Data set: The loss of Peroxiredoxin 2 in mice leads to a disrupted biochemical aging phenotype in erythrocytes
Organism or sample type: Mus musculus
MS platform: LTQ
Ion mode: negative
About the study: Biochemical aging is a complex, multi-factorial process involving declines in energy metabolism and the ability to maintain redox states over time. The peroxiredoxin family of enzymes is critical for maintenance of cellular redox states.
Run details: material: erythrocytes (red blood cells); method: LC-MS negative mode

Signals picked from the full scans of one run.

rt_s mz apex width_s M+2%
41 506.9 2.3e4 3 -
41 505.8 2.2e4 4 -
41 691.7 2.2e4 2 -
41 641.7 2.2e4 3 -
41 595.8 2.2e4 4 -
41 554.6 2.1e4 4 -
41 492.7 2.1e4 2 -
41 508.6 2.1e4 3 -
41 500.5 2.1e4 3 -
41 568.4 2.1e4 3 -
41 407.0 2.1e4 5 -
41 525.2 2.1e4 4 -
41 580.5 2.1e4 4 -
41 590.4 2.0e4 5 -
41 540.6 2.0e4 5 -
41 429.7 2.0e4 4 -
41 478.6 1.9e4 2 -
41 768.5 1.9e4 4 -
41 626.5 1.9e4 3 -
41 526.7 1.9e4 3 -
41 673.2 1.8e4 4 -
41 521.5 1.8e4 4 -
41 603.6 1.8e4 2 -
41 495.6 1.8e4 3 -
41 447.5 1.8e4 3 -
41 850.3 1.8e4 4 -
41 710.7 1.7e4 4 -
41 724.2 1.7e4 3 -
41 398.7 1.7e4 3 -
41 604.6 1.6e4 3 -
41 256.8 1.6e4 3 -
41 664.3 1.6e4 5 -
41 579.7 1.6e4 4 -
41 577.6 1.6e4 4 -
41 538.8 1.6e4 3 -
41 570.6 1.6e4 4 -
41 605.4 1.6e4 5 -
41 499.4 1.5e4 3 -
41 588.9 1.5e4 4 -
41 674.7 1.5e4 5 -
41 653.5 1.5e4 3 -
41 399.9 1.5e4 4 -
41 525.8 1.5e4 2 -
41 658.3 1.5e4 4 -
41 320.8 1.5e4 5 -
42 145.0 4.6e5 5 -
42 161.0 3.2e5 5 11
42 260.8 8.7e4 4 26
42 366.6 7.2e4 3 -
42 488.5 4.4e4 3 -
42 360.5 3.8e4 3 -
42 649.4 3.1e4 5 -
42 312.6 3.0e4 3 -
42 632.2 2.9e4 3 -
42 246.9 2.9e4 5 -
42 282.8 2.7e4 3 -
42 189.1 2.7e4 3 -
42 452.4 2.6e4 3 -
42 507.9 2.6e4 3 -
42 666.3 2.4e4 2 -
42 650.4 2.3e4 3 -
42 397.9 2.3e4 4 -
42 604.2 2.2e4 4 -
42 528.6 2.2e4 4 -
42 767.1 2.1e4 3 -
42 547.4 2.1e4 3 -
42 620.7 2.1e4 3 -
42 407.9 2.0e4 4 -
42 630.9 2.0e4 3 -
42 646.4 2.0e4 3 -
42 622.3 1.9e4 2 -
42 497.6 1.9e4 4 -
42 644.5 1.9e4 3 -
42 684.3 1.9e4 3 -
42 642.7 1.9e4 3 -
42 543.6 1.9e4 4 -
42 648.4 1.9e4 4 -
42 224.1 1.8e4 5 -
42 569.7 1.8e4 5 -
42 700.6 1.8e4 3 -
42 662.7 1.8e4 4 -
42 628.8 1.7e4 5 -
42 600.6 1.7e4 5 -
42 273.0 1.7e4 3 -
42 536.5 1.6e4 4 -
42 587.9 1.6e4 3 -
42 465.2 1.6e4 3 -
42 559.6 1.6e4 3 -
42 715.1 1.5e4 4 -
42 735.7 1.4e4 4 -
42 689.6 1.4e4 4 -
42 353.8 4.5e4 3 -
42 269.0 3.6e4 2 -
42 372.6 3.5e4 2 -
42 222.1 3.3e4 3 -
42 491.6 3.1e4 3 -
42 532.6 2.8e4 4 -
42 672.1 2.4e4 3 -
42 360.7 2.3e4 5 -
42 471.8 2.2e4 5 -
